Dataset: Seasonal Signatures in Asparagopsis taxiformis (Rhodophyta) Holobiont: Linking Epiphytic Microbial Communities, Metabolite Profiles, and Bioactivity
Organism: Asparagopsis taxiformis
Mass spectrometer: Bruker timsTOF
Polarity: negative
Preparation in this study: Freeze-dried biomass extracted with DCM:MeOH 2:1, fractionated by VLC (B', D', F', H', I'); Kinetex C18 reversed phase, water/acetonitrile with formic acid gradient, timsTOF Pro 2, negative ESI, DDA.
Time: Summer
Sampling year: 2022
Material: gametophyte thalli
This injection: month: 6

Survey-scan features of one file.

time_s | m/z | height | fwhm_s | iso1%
15 | 196.9032 | 1.5e3 | 9 | -
16 | 174.9927 | 1.3e3 | 15 | -
35 | 236.9701 | 2.5e3 | 9 | -
35 | 199.1704 | 1.6e3 | 126 | -
35 | 718.3148 | 1.5e3 | 43 | -
37 | 289.0083 | 2.3e3 | 6 | -
37 | 194.9816 | 2.2e3 | 9 | -
37 | 274.9935 | 1.6e3 | 8 | -
39 | 220.9961 | 2.1e3 | 22 | -
39 | 374.9916 | 1.9e3 | 14 | -
42 | 142.9169 | 1.7e3 | 12 | -
56 | 114.9339 | 1.4e3 | 16 | -
78 | 100.9732 | 1.4e3 | 36 | -
88 | 148.9620 | 1.8e3 | 73 | -
101 | 114.9341 | 1.2e3 | 9 | -
112 | 143.9157 | 2.1e3 | 240 | -
112 | 246.9299 | 1.3e3 | 16 | -
113 | 280.9051 | 1.5e3 | 35 | -
115 | 234.9762 | 1.5e3 | 21 | -
116 | 100.9732 | 1.5e3 | 43 | -
117 | 206.9506 | 1.2e3 | 12 | -
118 | 114.9341 | 1.4e3 | 14 | -
126 | 256.8915 | 1.1e3 | 8 | -
126 | 718.3160 | 1.1e3 | 6 | -
128 | 122.9678 | 1.4e3 | 7 | -
129 | 140.9657 | 1.2e3 | 15 | -
129 | 264.9253 | 1.2e3 | 7 | -
139 | 116.9505 | 1.1e3 | 8 | -
140 | 280.9053 | 1.2e3 | 26 | -
143 | 148.9622 | 1.1e3 | 8 | -
146 | 234.9763 | 1.4e3 | 13 | -
157 | 264.9263 | 1.0e3 | 11 | -
158 | 134.9235 | 1.9e3 | 199 | -
162 | 114.9340 | 1.6e3 | 66 | -
163 | 234.9764 | 1.2e3 | 11 | -
167 | 334.8963 | 1.2e3 | 19 | -
170 | 322.8633 | 1.3e3 | 11 | -
176 | 100.9733 | 1.6e3 | 13 | -
180 | 199.1709 | 1.6e3 | 30 | -
189 | 262.9077 | 1.2e3 | 7 | -
